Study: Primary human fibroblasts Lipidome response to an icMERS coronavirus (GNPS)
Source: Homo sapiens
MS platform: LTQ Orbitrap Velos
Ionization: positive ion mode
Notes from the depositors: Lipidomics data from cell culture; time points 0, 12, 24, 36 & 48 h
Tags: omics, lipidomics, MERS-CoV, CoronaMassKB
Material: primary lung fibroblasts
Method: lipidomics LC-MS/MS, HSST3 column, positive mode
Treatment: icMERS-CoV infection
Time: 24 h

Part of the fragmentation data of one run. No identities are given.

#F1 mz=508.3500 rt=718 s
BEGIN PEAKS
[223.118, 16]
[396.343, 3]
[421.314, 7]
[448.245, 3]
[450.345, 3]
[473.348, 2]
[476.408, 3]
[490.473, 17]
[491.357, 100]
[492.158, 3]
END PEAKS

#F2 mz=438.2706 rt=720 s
BEGIN PEAKS
[96.081, 12]
[97.084, 5]
[123.116, 2]
[169.133, 4]
[291.194, 9]
[298.200, 33]
[308.196, 12]
[309.200, 25]
[337.186, 3]
[338.231, 100]
[375.247, 28]
[392.249, 6]
[393.257, 49]
END PEAKS

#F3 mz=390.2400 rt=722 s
BEGIN PEAKS
[223.087, 3]
[306.192, 100]
[307.148, 18]
[362.260, 6]
[372.272, 16]
END PEAKS

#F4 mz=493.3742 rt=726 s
BEGIN PEAKS
[102.096, 79]
[215.182, 5]
[363.279, 5]
[380.343, 4]
[381.425, 8]
[392.338, 100]
[399.427, 7]
[417.371, 22]
[419.300, 5]
[433.391, 17]
[434.365, 5]
[435.340, 29]
[447.288, 5]
[448.379, 21]
[449.414, 6]
[451.289, 5]
[457.428, 9]
[458.346, 8]
[461.411, 10]
[475.424, 48]
[476.405, 40]
[493.368, 42]
END PEAKS

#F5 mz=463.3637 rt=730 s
BEGIN PEAKS
[309.277, 4]
[345.181, 6]
[349.197, 4]
[351.342, 12]
[373.333, 7]
[375.351, 4]
[376.252, 84]
[387.198, 5]
[389.292, 6]
[390.275, 12]
[393.392, 4]
[399.339, 5]
[401.379, 8]
[403.217, 17]
[405.399, 15]
[407.180, 10]
[417.278, 9]
[427.495, 8]
[428.387, 4]
[431.259, 30]
[445.332, 77]
[446.185, 100]
END PEAKS

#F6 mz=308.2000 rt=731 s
BEGIN PEAKS
[102.091, 4]
[109.101, 1]
[123.055, 1]
[123.117, 1]
[140.143, 2]
[207.112, 54]
[224.139, 34]
[225.123, 2]
[290.189, 3]
[291.169, 2]
[308.197, 100]
END PEAKS

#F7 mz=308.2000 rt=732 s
BEGIN PEAKS
[206.253, 2]
[207.138, 100]
[207.973, 4]
[224.195, 51]
[225.171, 10]
[252.196, 5]
[270.987, 2]
[272.287, 3]
[280.272, 4]
[290.262, 40]
[291.272, 17]
END PEAKS

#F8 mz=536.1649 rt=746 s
BEGIN PEAKS
[147.065, 3]
[149.044, 49]
[167.055, 15]
[221.084, 10]
[223.063, 10]
[225.042, 3]
[239.094, 6]
[281.050, 59]
[299.061, 100]
[326.965, 5]
[341.017, 8]
[344.975, 20]
[355.068, 2]
[359.027, 17]
[415.035, 47]
[503.105, 3]
END PEAKS

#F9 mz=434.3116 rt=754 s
BEGIN PEAKS
[102.080, 80]
[211.077, 12]
[320.963, 36]
[322.065, 20]
[322.970, 77]
[324.022, 8]
[325.030, 28]
[334.402, 14]
[350.256, 27]
[364.327, 14]
[371.343, 8]
[374.358, 16]
[375.403, 9]
[376.297, 41]
[390.416, 10]
[392.317, 8]
[398.474, 14]
[399.330, 9]
[402.264, 35]
[406.377, 13]
[416.348, 100]
[417.256, 61]
END PEAKS

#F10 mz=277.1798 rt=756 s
BEGIN PEAKS
[93.070, 7]
[95.085, 17]
[109.101, 16]
[113.060, 5]
[119.085, 4]
[121.101, 5]
[135.080, 5]
[135.116, 6]
[137.096, 29]
[149.059, 51]
[149.096, 5]
[149.132, 4]
[155.106, 100]
[163.075, 6]
[165.054, 7]
[175.111, 6]
[203.106, 5]
[219.137, 9]
[221.117, 40]
[259.169, 19]
[259.205, 6]
[277.176, 94]
END PEAKS

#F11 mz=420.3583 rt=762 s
BEGIN PEAKS
[88.098, 37]
[127.140, 5]
[183.141, 9]
[184.198, 6]
[264.228, 5]
[266.240, 5]
[293.260, 6]
[309.336, 6]
[334.315, 5]
[336.278, 6]
[360.376, 10]
[361.258, 5]
[362.321, 7]
[374.280, 9]
[376.407, 7]
[385.356, 7]
[388.416, 13]
[390.396, 8]
[402.316, 100]
[403.213, 37]
[405.403, 6]
[411.782, 13]
END PEAKS

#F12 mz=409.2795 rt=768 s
BEGIN PEAKS
[133.144, 4]
[215.221, 8]
[259.238, 8]
[279.305, 6]
[283.212, 17]
[287.288, 10]
[307.265, 10]
[321.282, 14]
[335.299, 6]
[338.335, 7]
[345.284, 5]
[347.327, 5]
[349.233, 17]
[350.372, 7]
[351.337, 17]
[353.241, 7]
[363.384, 10]
[367.306, 7]
[373.334, 11]
[377.393, 17]
[391.310, 100]
[392.323, 25]
END PEAKS

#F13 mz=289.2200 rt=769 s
BEGIN PEAKS
[106.086, 48]
[107.090, 10]
[135.080, 11]
[149.059, 100]
[167.106, 13]
[175.111, 8]
[187.111, 13]
[189.127, 7]
[201.127, 6]
[205.121, 8]
[215.142, 6]
[219.101, 23]
[219.135, 12]
[227.200, 19]
[228.203, 10]
[229.158, 5]
[231.137, 26]
[233.116, 13]
[243.174, 35]
[259.166, 19]
[271.168, 39]
[271.205, 12]
END PEAKS

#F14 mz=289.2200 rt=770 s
BEGIN PEAKS
[106.141, 12]
[135.089, 4]
[149.164, 15]
[167.083, 10]
[175.194, 3]
[191.195, 4]
[201.208, 4]
[203.163, 4]
[205.209, 3]
[215.135, 6]
[219.116, 9]
[227.230, 19]
[231.207, 13]
[233.223, 7]
[243.264, 13]
[245.235, 5]
[247.190, 3]
[259.274, 4]
[261.227, 5]
[271.179, 100]
[272.052, 5]
[289.222, 21]
END PEAKS

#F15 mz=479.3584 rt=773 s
BEGIN PEAKS
[252.257, 2]
[341.374, 2]
[366.400, 3]
[367.398, 4]
[391.332, 2]
[392.302, 100]
[393.147, 3]
[419.261, 8]
[421.384, 7]
[443.392, 2]
[447.416, 3]
[460.728, 3]
[461.405, 16]
[462.387, 3]
END PEAKS

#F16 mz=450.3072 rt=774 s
BEGIN PEAKS
[226.195, 4]
[271.157, 3]
[315.164, 3]
[348.301, 19]
[366.264, 4]
[376.369, 4]
[377.282, 5]
[387.279, 4]
[390.410, 7]
[391.311, 10]
[392.258, 100]
[393.156, 9]
[394.073, 22]
[401.220, 4]
[404.357, 4]
[405.376, 5]
[408.255, 5]
[414.328, 4]
[418.436, 5]
[431.457, 6]
[432.367, 65]
[433.342, 24]
END PEAKS

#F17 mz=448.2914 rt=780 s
BEGIN PEAKS
[388.166, 3]
[389.370, 3]
[390.293, 100]
[391.098, 2]
[392.286, 4]
[393.156, 4]
[416.329, 2]
[429.756, 3]
[431.402, 10]
[432.215, 6]
END PEAKS

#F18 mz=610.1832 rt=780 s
BEGIN PEAKS
[105.070, 2]
[149.044, 16]
[167.055, 5]
[221.083, 25]
[225.042, 2]
[227.200, 3]
[239.094, 16]
[266.998, 4]
[281.050, 13]
[285.009, 27]
[299.061, 21]
[344.975, 5]
[355.069, 100]
[400.984, 10]
[415.035, 10]
[418.994, 7]
[489.054, 2]
END PEAKS

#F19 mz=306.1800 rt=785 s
BEGIN PEAKS
[150.158, 7]
[165.212, 7]
[183.185, 8]
[184.205, 9]
[194.085, 6]
[204.164, 10]
[222.158, 80]
[223.089, 100]
[224.074, 13]
[243.160, 8]
[244.158, 8]
[248.086, 13]
[249.206, 7]
[250.221, 32]
[259.262, 11]
[261.253, 12]
[262.284, 11]
[264.217, 7]
[270.217, 9]
[278.207, 12]
[288.190, 93]
[289.094, 37]
END PEAKS

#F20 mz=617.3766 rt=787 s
BEGIN PEAKS
[371.284, 10]
[387.183, 100]
[415.428, 9]
[427.357, 8]
[473.337, 47]
[503.535, 10]
[504.608, 12]
[505.451, 24]
[516.255, 12]
[525.514, 10]
[527.481, 8]
[541.393, 13]
[543.509, 17]
[557.375, 22]
[559.491, 56]
[568.398, 9]
[581.607, 11]
[585.494, 35]
[599.552, 74]
[600.588, 31]
[606.571, 8]
[608.906, 46]
END PEAKS

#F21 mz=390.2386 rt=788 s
BEGIN PEAKS
[223.087, 4]
[306.193, 100]
[307.123, 18]
[362.273, 5]
[372.271, 2]
END PEAKS

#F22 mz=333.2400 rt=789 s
BEGIN PEAKS
[148.995, 4]
[193.151, 4]
[195.202, 6]
[203.183, 3]
[205.222, 6]
[211.136, 6]
[231.235, 3]
[233.230, 5]
[245.216, 5]
[255.120, 21]
[259.165, 6]
[263.237, 12]
[273.179, 31]
[275.213, 9]
[277.212, 6]
[287.283, 9]
[291.261, 7]
[297.324, 9]
[301.149, 7]
[305.208, 4]
[315.205, 100]
[316.159, 8]
END PEAKS

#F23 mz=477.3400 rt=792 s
BEGIN PEAKS
[102.116, 6]
[323.294, 4]
[335.152, 3]
[351.326, 4]
[365.349, 14]
[377.746, 3]
[390.265, 100]
[391.298, 3]
[401.329, 9]
[403.292, 3]
[417.331, 5]
[418.267, 3]
[419.440, 5]
[421.295, 6]
[439.394, 11]
[441.310, 5]
[442.331, 3]
[445.273, 10]
[458.405, 3]
[459.326, 31]
[460.354, 18]
[468.882, 8]
END PEAKS

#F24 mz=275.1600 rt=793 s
BEGIN PEAKS
[135.079, 10]
[151.198, 4]
[161.093, 4]
[165.138, 4]
[173.140, 4]
[177.184, 8]
[189.173, 8]
[191.176, 9]
[201.228, 8]
[205.042, 12]
[215.178, 7]
[217.113, 9]
[219.174, 34]
[229.235, 20]
[231.186, 11]
[233.140, 19]
[239.264, 7]
[240.248, 5]
[243.187, 5]
[247.266, 15]
[257.172, 100]
[258.240, 9]
END PEAKS

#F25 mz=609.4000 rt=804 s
BEGIN PEAKS
[227.167, 6]
[355.078, 29]
[577.332, 2]
[591.535, 4]
[592.534, 19]
[601.031, 100]
END PEAKS

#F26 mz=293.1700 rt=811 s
BEGIN PEAKS
[109.086, 35]
[127.044, 29]
[131.046, 6]
[149.045, 27]
[151.147, 6]
[165.158, 6]
[167.024, 8]
[171.167, 5]
[181.067, 5]
[191.129, 7]
[209.220, 10]
[219.223, 7]
[223.145, 6]
[233.215, 18]
[235.262, 7]
[237.131, 29]
[249.226, 8]
[251.271, 8]
[257.296, 14]
[265.232, 6]
[275.209, 100]
[276.183, 6]
END PEAKS

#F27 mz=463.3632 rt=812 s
BEGIN PEAKS
[335.344, 3]
[351.422, 7]
[376.367, 79]
[378.238, 3]
[379.393, 3]
[389.376, 4]
[390.333, 8]
[399.103, 3]
[403.309, 9]
[405.372, 17]
[407.356, 6]
[417.403, 5]
[418.407, 20]
[421.106, 4]
[427.441, 8]
[428.434, 3]
[431.420, 9]
[445.379, 100]
[446.267, 72]
[447.118, 4]
[454.837, 7]
[463.360, 60]
END PEAKS

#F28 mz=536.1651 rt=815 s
BEGIN PEAKS
[147.065, 4]
[149.044, 54]
[167.055, 16]
[221.083, 11]
[223.063, 10]
[225.043, 4]
[239.094, 7]
[281.050, 60]
[299.061, 100]
[326.965, 6]
[341.017, 8]
[344.975, 23]
[355.069, 3]
[359.027, 15]
[415.035, 40]
END PEAKS

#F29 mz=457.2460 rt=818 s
BEGIN PEAKS
[102.091, 60]
[123.041, 35]
[123.116, 47]
[149.059, 47]
[167.871, 23]
[181.080, 32]
[207.196, 25]
[222.114, 19]
[253.141, 25]
[325.162, 42]
[325.235, 31]
[336.170, 20]
[356.002, 21]
[397.253, 26]
[411.286, 100]
END PEAKS

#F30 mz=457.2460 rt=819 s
BEGIN PEAKS
[237.278, 6]
[253.221, 5]
[255.182, 8]
[263.289, 8]
[325.302, 7]
[334.940, 9]
[337.405, 5]
[341.318, 6]
[355.334, 7]
[369.289, 7]
[372.227, 5]
[381.374, 13]
[383.350, 11]
[397.333, 29]
[399.385, 13]
[400.443, 8]
[401.287, 7]
[411.417, 13]
[421.353, 8]
[425.354, 20]
[439.384, 100]
[440.349, 29]
END PEAKS

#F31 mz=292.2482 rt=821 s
BEGIN PEAKS
[71.104, 9]
[83.077, 6]
[107.144, 2]
[111.124, 4]
[113.034, 42]
[125.112, 3]
[127.142, 4]
[131.040, 100]
[137.136, 2]
[151.162, 6]
[165.135, 2]
[169.091, 16]
[170.200, 26]
[191.195, 9]
[209.164, 2]
[234.214, 2]
[236.234, 6]
[246.209, 4]
[257.285, 2]
[264.301, 2]
[274.258, 34]
[275.277, 12]
END PEAKS

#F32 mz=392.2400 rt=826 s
BEGIN PEAKS
[306.180, 21]
[307.183, 70]
[308.186, 85]
[309.170, 3]
[364.247, 2]
[374.241, 3]
[392.243, 100]
END PEAKS

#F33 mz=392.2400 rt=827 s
BEGIN PEAKS
[223.224, 2]
[224.242, 4]
[289.232, 4]
[290.230, 6]
[306.250, 28]
[307.259, 100]
[308.240, 87]
[309.208, 13]
[363.348, 5]
[364.326, 5]
[374.333, 50]
END PEAKS

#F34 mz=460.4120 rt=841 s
BEGIN PEAKS
[140.059, 8]
[321.274, 31]
[347.311, 7]
[348.309, 100]
[404.245, 4]
[442.384, 2]
[443.259, 2]
END PEAKS

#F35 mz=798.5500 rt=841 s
BEGIN PEAKS
[90.063, 11]
[121.064, 18]
[122.068, 6]
[131.070, 9]
[133.086, 100]
[134.089, 25]
[147.080, 16]
[148.083, 8]
[149.095, 7]
[165.090, 18]
[166.094, 8]
[177.111, 21]
[178.115, 7]
[207.997, 5]
[209.117, 6]
[227.200, 18]
[233.189, 37]
[234.192, 30]
[235.196, 9]
[277.215, 43]
[278.219, 41]
[279.222, 19]
END PEAKS

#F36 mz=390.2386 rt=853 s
BEGIN PEAKS
[223.087, 4]
[306.193, 100]
[307.126, 19]
[362.283, 5]
END PEAKS

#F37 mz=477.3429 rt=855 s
BEGIN PEAKS
[102.101, 3]
[376.411, 2]
[389.424, 2]
[390.293, 100]
[417.365, 3]
[419.397, 2]
[445.385, 7]
[458.710, 2]
[459.487, 10]
[460.421, 6]
[468.867, 6]
END PEAKS

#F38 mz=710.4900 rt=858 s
BEGIN PEAKS
[90.063, 15]
[121.064, 19]
[122.068, 8]
[131.070, 10]
[133.086, 100]
[134.089, 30]
[135.090, 8]
[147.080, 15]
[165.090, 19]
[166.094, 10]
[175.095, 5]
[177.111, 22]
[178.115, 7]
[191.106, 4]
[210.119, 5]
[233.189, 25]
[234.193, 32]
[235.195, 8]
[260.209, 5]
[277.216, 46]
[278.219, 42]
[279.222, 26]
END PEAKS

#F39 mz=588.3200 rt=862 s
BEGIN PEAKS
[133.064, 6]
[134.068, 3]
[135.080, 35]
[136.083, 19]
[137.086, 3]
[173.095, 3]
[174.099, 3]
[285.148, 9]
[286.151, 15]
[287.154, 8]
[325.179, 7]
[326.182, 14]
[327.185, 11]
[420.223, 3]
[421.226, 6]
[570.293, 2]
[571.294, 100]
END PEAKS

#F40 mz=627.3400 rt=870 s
BEGIN PEAKS
[269.337, 9]
[287.234, 7]
[307.722, 9]
[341.330, 71]
[363.207, 8]
[379.392, 8]
[489.466, 63]
[499.290, 9]
[511.672, 8]
[513.401, 11]
[515.472, 15]
[527.224, 10]
[539.481, 9]
[551.390, 10]
[567.440, 16]
[569.486, 11]
[581.450, 7]
[595.437, 43]
[609.544, 100]
[610.547, 34]
[618.336, 12]
[619.227, 44]
END PEAKS

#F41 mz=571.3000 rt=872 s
BEGIN PEAKS
[107.049, 11]
[108.052, 3]
[133.064, 9]
[134.067, 4]
[135.080, 100]
[136.083, 50]
[137.086, 7]
[173.095, 9]
[174.099, 8]
[191.106, 2]
[285.148, 8]
[286.151, 12]
[287.153, 6]
[325.178, 5]
[326.182, 11]
[327.185, 7]
[571.296, 2]
END PEAKS

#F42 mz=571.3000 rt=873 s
BEGIN PEAKS
[135.011, 53]
[136.090, 20]
[173.083, 8]
[265.205, 26]
[266.104, 32]
[267.100, 10]
[283.205, 14]
[284.097, 11]
[285.138, 79]
[286.132, 84]
[287.146, 34]
[325.182, 66]
[326.183, 100]
[327.190, 78]
[328.216, 58]
[329.278, 26]
[458.329, 14]
[459.330, 17]
[513.480, 9]
[552.494, 7]
[553.396, 22]
[554.470, 16]
END PEAKS

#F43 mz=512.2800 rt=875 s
BEGIN PEAKS
[227.174, 15]
[494.223, 3]
[495.405, 50]
[503.894, 100]
END PEAKS

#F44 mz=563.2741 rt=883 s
BEGIN PEAKS
[362.971, 8]
[450.160, 10]
[475.205, 11]
[479.462, 7]
[487.462, 10]
[502.816, 7]
[503.473, 11]
[504.533, 11]
[505.465, 41]
[517.343, 9]
[518.501, 8]
[519.553, 14]
[527.356, 10]
[528.483, 8]
[531.341, 18]
[533.425, 16]
[534.635, 9]
[544.614, 17]
[545.497, 100]
[546.436, 24]
[554.265, 13]
[554.919, 14]
END PEAKS

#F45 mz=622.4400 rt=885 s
BEGIN PEAKS
[90.063, 10]
[121.064, 20]
[122.068, 8]
[131.070, 7]
[133.086, 100]
[134.089, 35]
[135.090, 10]
[147.080, 11]
[148.083, 6]
[165.090, 24]
[166.094, 13]
[177.111, 23]
[178.115, 12]
[209.116, 9]
[210.120, 6]
[233.189, 26]
[234.192, 27]
[235.196, 12]
[277.216, 42]
[278.219, 49]
[279.222, 34]
[605.415, 7]
END PEAKS

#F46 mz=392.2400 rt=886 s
BEGIN PEAKS
[306.180, 16]
[307.183, 43]
[308.186, 55]
[309.170, 2]
[364.249, 2]
[392.243, 100]
END PEAKS

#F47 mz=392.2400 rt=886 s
BEGIN PEAKS
[223.107, 2]
[224.151, 3]
[289.182, 2]
[306.228, 30]
[307.205, 100]
[308.194, 58]
[309.201, 7]
[363.288, 6]
[364.279, 3]
[374.276, 9]
END PEAKS

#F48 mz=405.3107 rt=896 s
BEGIN PEAKS
[151.159, 2]
[155.122, 4]
[169.169, 30]
[170.161, 100]
[279.274, 3]
[292.282, 6]
[347.420, 2]
[348.300, 3]
[387.342, 11]
[388.346, 2]
END PEAKS

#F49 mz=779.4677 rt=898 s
BEGIN PEAKS
[365.368, 5]
[481.474, 3]
[613.445, 3]
[643.571, 2]
[650.385, 5]
[668.652, 4]
[678.515, 2]
[679.508, 3]
[682.690, 4]
[693.433, 4]
[704.478, 4]
[719.404, 4]
[720.485, 4]
[722.440, 4]
[731.498, 3]
[735.765, 5]
[744.736, 2]
[745.545, 6]
[748.468, 3]
[762.500, 18]
[763.511, 100]
[764.259, 8]
END PEAKS

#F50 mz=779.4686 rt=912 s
BEGIN PEAKS
[425.149, 16]
[431.334, 25]
[580.452, 29]
[591.630, 14]
[594.665, 17]
[619.290, 17]
[630.711, 14]
[631.603, 14]
[647.526, 15]
[661.429, 26]
[667.514, 16]
[685.374, 17]
[691.621, 17]
[703.602, 21]
[719.593, 38]
[721.534, 29]
[735.516, 14]
[744.632, 25]
[747.471, 64]
[761.504, 100]
[762.559, 86]
[770.619, 60]
END PEAKS

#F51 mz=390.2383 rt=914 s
BEGIN PEAKS
[223.160, 3]
[306.274, 100]
[307.183, 18]
[362.315, 5]
END PEAKS

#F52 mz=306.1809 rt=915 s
BEGIN PEAKS
[139.077, 5]
[183.117, 19]
[184.113, 12]
[222.129, 62]
[223.112, 100]
[224.002, 3]
[234.219, 7]
[235.278, 4]
[250.200, 5]
[278.324, 6]
[287.294, 11]
[288.272, 22]
[289.297, 8]
END PEAKS

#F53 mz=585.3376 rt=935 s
BEGIN PEAKS
[159.040, 2]
[216.105, 48]
[227.187, 4]
[298.191, 8]
[331.194, 4]
[371.239, 100]
[372.285, 2]
[397.273, 3]
[416.269, 3]
[453.312, 6]
[538.395, 11]
[567.437, 3]
[568.381, 3]
END PEAKS

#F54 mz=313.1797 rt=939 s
BEGIN PEAKS
[135.085, 7]
[169.176, 4]
[191.110, 100]
[191.935, 4]
[295.239, 15]
END PEAKS

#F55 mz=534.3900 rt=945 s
BEGIN PEAKS
[90.063, 22]
[121.064, 46]
[122.068, 22]
[133.085, 100]
[134.089, 36]
[135.090, 14]
[147.080, 11]
[148.083, 10]
[165.090, 39]
[166.094, 29]
[167.096, 8]
[177.111, 18]
[178.115, 10]
[209.116, 10]
[210.119, 10]
[233.189, 28]
[234.192, 33]
[235.196, 18]
[277.216, 35]
[278.218, 45]
[279.222, 45]
[405.237, 12]
END PEAKS

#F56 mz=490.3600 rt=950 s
BEGIN PEAKS
[90.063, 17]
[104.107, 45]
[121.064, 21]
[122.068, 10]
[133.086, 77]
[134.089, 28]
[135.090, 12]
[165.090, 29]
[166.094, 30]
[167.097, 12]
[177.112, 21]
[178.115, 14]
[209.117, 16]
[210.120, 16]
[234.193, 12]
[277.216, 19]
[278.218, 31]
[279.222, 40]
[360.209, 53]
[361.211, 100]
[431.215, 60]
[473.336, 58]
END PEAKS

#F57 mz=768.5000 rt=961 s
BEGIN PEAKS
[103.039, 100]
[104.042, 17]
[105.043, 6]
[121.064, 8]
[122.068, 3]
[133.085, 3]
[147.065, 5]
[147.080, 6]
[148.083, 2]
[149.096, 3]
[165.090, 4]
[233.189, 12]
[234.192, 10]
[235.195, 4]
[277.215, 7]
[278.219, 7]
[279.221, 3]
END PEAKS

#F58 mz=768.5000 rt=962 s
BEGIN PEAKS
[191.150, 6]
[233.211, 7]
[234.230, 5]
[235.140, 29]
[236.108, 13]
[237.083, 9]
[277.223, 25]
[278.224, 21]
[279.204, 17]
[280.215, 7]
[281.151, 5]
[321.115, 13]
[322.310, 15]
[323.256, 11]
[324.206, 6]
[367.278, 5]
[368.299, 5]
[638.463, 12]
[639.443, 20]
[710.408, 6]
[750.627, 31]
[751.602, 100]
END PEAKS

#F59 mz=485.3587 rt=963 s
BEGIN PEAKS
[353.310, 10]
[355.274, 11]
[363.094, 8]
[367.301, 7]
[385.392, 7]
[397.240, 12]
[409.440, 6]
[411.414, 10]
[415.367, 6]
[425.325, 24]
[426.461, 8]
[427.332, 45]
[429.135, 7]
[438.401, 9]
[439.266, 11]
[441.478, 9]
[449.392, 13]
[450.430, 6]
[452.454, 9]
[453.338, 32]
[467.376, 100]
[468.391, 41]
END PEAKS

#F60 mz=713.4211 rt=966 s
BEGIN PEAKS
[123.117, 14]
[159.065, 5]
[166.159, 4]
[202.107, 3]
[216.122, 100]
[242.138, 6]
[285.180, 2]
[298.201, 27]
[499.300, 20]
[713.421, 32]
END PEAKS

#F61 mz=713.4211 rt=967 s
BEGIN PEAKS
[159.011, 4]
[216.120, 71]
[242.140, 2]
[298.197, 62]
[367.336, 2]
[416.277, 14]
[459.396, 3]
[499.352, 100]
[500.128, 3]
[525.365, 2]
[538.399, 6]
[581.444, 48]
[695.569, 3]
[704.356, 2]
END PEAKS

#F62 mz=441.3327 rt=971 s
BEGIN PEAKS
[269.157, 8]
[283.288, 9]
[301.245, 6]
[307.242, 9]
[309.286, 12]
[319.237, 20]
[321.151, 10]
[325.341, 10]
[339.226, 9]
[365.330, 7]
[367.376, 8]
[381.239, 34]
[383.363, 15]
[385.284, 11]
[391.910, 28]
[395.301, 6]
[397.334, 13]
[399.163, 6]
[405.426, 10]
[409.249, 16]
[423.333, 100]
[424.341, 38]
END PEAKS

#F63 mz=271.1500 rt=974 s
BEGIN PEAKS
[93.070, 6]
[121.064, 100]
[133.086, 22]
[147.080, 8]
[165.090, 45]
[177.112, 2]
[183.101, 2]
[209.117, 7]
[271.151, 10]
END PEAKS
